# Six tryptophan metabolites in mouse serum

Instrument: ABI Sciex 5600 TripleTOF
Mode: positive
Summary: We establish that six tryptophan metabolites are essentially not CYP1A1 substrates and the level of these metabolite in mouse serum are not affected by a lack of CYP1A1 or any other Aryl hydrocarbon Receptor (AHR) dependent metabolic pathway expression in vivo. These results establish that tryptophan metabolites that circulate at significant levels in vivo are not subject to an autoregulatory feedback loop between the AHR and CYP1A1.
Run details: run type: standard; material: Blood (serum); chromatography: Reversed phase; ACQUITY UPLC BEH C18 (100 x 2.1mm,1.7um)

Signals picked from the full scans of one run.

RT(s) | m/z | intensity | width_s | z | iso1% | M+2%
492 | 187.9236 | 1.2e2 | 31 | - | - | -
492 | 253.9086 | 1.1e2 | 17 | - | - | -
492 | 89.5069 | 9.4e1 | 52 | - | - | -
492 | 239.1637 | 7.2e1 | 21 | - | - | -
492 | 241.0655 | 6.7e1 | 24 | - | - | -
492 | 339.1802 | 6.5e1 | 19 | - | - | -
494 | 223.1314 | 1.1e2 | 38 | - | - | -
494 | 193.1212 | 6.3e1 | 33 | - | - | -
497 | 161.0954 | 2.1e2 | 10 | - | - | -
499 | 415.2342 | 2.2e2 | 14 | - | - | -
499 | 393.2104 | 1.6e2 | 36 | - | - | -
499 | 355.1735 | 1.1e2 | 21 | - | - | -
499 | 213.1457 | 8.1e1 | 26 | - | - | -
499 | 301.0703 | 7.9e1 | 19 | - | - | -
499 | 155.0023 | 5.5e1 | 45 | - | - | -
501 | 236.1683 | 8.6e2 | 10 | - | - | -
501 | 237.1704 | 3.8e2 | 14 | - | - | -
501 | 309.1297 | 2.5e2 | 12 | - | - | -
501 | 327.1759 | 2.3e2 | 31 | - | - | -
501 | 345.1907 | 2.3e2 | 19 | - | - | -
501 | 372.1041 | 1.8e2 | 19 | - | - | -
501 | 258.1455 | 1.2e2 | 12 | - | - | -
501 | 225.9132 | 1.2e2 | 14 | - | - | -
501 | 249.1117 | 1.2e2 | 17 | - | - | -
501 | 94.9651 | 1.1e2 | 55 | - | - | -
501 | 91.5047 | 9.7e1 | 26 | - | - | -
501 | 262.8583 | 8.2e1 | 19 | - | - | -
501 | 286.1361 | 6.8e1 | 12 | - | - | -
504 | 281.1386 | 2.3e2 | 14 | - | - | -
504 | 253.1801 | 2.2e2 | 12 | - | - | -
504 | 289.1271 | 1.4e2 | 71 | - | - | -
504 | 484.3513 | 1.3e2 | 14 | - | - | -
504 | 547.3441 | 1.2e2 | 24 | - | - | -
504 | 201.0746 | 1.1e2 | 26 | - | - | -
504 | 355.1089 | 1.1e2 | 21 | - | - | -
504 | 155.1063 | 1.0e2 | 107 | - | - | -
504 | 123.0981 | 8.0e1 | 12 | - | - | -
504 | 366.2484 | 7.2e1 | 14 | - | - | -
506 | 233.0790 | 6.1e2 | 14 | - | - | -
506 | 229.1422 | 1.4e2 | 19 | - | - | -
506 | 341.1559 | 8.7e1 | 33 | - | - | -
506 | 363.0765 | 5.1e1 | 38 | - | - | -
509 | 153.0532 | 8.7e1 | 71 | - | - | -
509 | 183.0628 | 6.1e1 | 17 | - | - | -
511 | 202.2167 | 1.1e3 | 10 | - | - | -
511 | 295.1522 | 2.1e2 | 40 | - | - | -
511 | 237.1134 | 1.7e2 | 26 | - | - | -
511 | 483.3552 | 1.3e2 | 36 | - | - | -
511 | 505.3397 | 1.0e2 | 45 | - | - | -
511 | 193.1220 | 9.6e1 | 12 | - | - | -
511 | 325.1611 | 9.0e1 | 26 | - | - | -
511 | 153.0904 | 8.5e1 | 17 | - | - | -
511 | 223.1314 | 7.7e1 | 19 | - | - | -
513 | 190.9331 | 3.4e2 | 154 | 1 | 16 | -
513 | 237.1085 | 2.8e2 | 14 | - | - | -
513 | 195.0996 | 2.6e2 | 10 | - | - | -
513 | 56.0115 | 2.5e2 | 105 | - | - | -
513 | 293.1357 | 2.4e2 | 12 | - | - | -
513 | 171.0989 | 1.9e2 | 10 | - | - | -
513 | 293.8557 | 1.8e2 | 131 | - | - | -
513 | 151.1111 | 1.7e2 | 10 | - | - | -
513 | 356.2809 | 1.3e2 | 52 | - | - | -
513 | 115.9389 | 1.3e2 | 10 | - | - | -
513 | 109.0999 | 1.3e2 | 14 | - | - | -
513 | 101.9655 | 1.2e2 | 14 | - | - | -
513 | 249.1477 | 9.1e1 | 24 | - | - | -
513 | 155.0670 | 8.7e1 | 40 | - | - | -
513 | 221.1518 | 8.6e1 | 19 | - | - | -
513 | 161.0132 | 8.1e1 | 24 | - | - | -
513 | 169.0876 | 7.5e1 | 19 | - | - | -
513 | 237.8643 | 7.1e1 | 12 | - | - | -
513 | 181.9252 | 7.1e1 | 14 | - | - | -
513 | 141.0681 | 6.9e1 | 17 | - | - | -
516 | 373.1841 | 2.7e2 | 14 | - | - | -
516 | 287.1452 | 9.0e1 | 55 | - | - | -
516 | 295.8540 | 7.9e1 | 36 | - | - | -
516 | 279.1202 | 4.5e1 | 14 | - | - | -
518 | 429.2447 | 1.1e2 | 21 | - | - | -
518 | 215.0915 | 9.3e1 | 24 | - | - | -
520 | 296.8621 | 8.3e1 | 21 | - | - | -
523 | 782.5699 | 2.6e2 | 21 | - | - | -
523 | 393.2955 | 2.5e2 | 29 | - | - | -
523 | 414.2696 | 1.5e2 | 21 | - | - | -
523 | 415.2291 | 1.4e2 | 24 | - | - | -
523 | 272.1545 | 1.2e2 | 50 | - | - | -
523 | 330.1970 | 1.1e2 | 31 | - | - | -
523 | 184.8852 | 1.0e2 | 29 | - | - | -
523 | 305.1353 | 9.0e1 | 21 | - | - | -
523 | 201.0734 | 8.9e1 | 12 | - | - | -
523 | 265.8582 | 8.1e1 | 24 | - | - | -
523 | 519.1394 | 7.8e1 | 24 | - | - | -
523 | 121.9664 | 6.5e1 | 29 | - | - | -
523 | 327.0783 | 5.9e1 | 17 | - | - | -
525 | 227.0888 | 4.8e2 | 12 | - | - | -
525 | 251.1239 | 2.9e2 | 10 | - | - | -
525 | 269.1368 | 2.8e2 | 33 | - | - | -
525 | 369.1939 | 2.6e2 | 24 | - | - | -
525 | 442.3368 | 2.5e2 | 14 | - | - | -
525 | 185.9237 | 2.3e2 | 14 | - | - | -
525 | 313.1428 | 2.3e2 | 17 | - | - | -
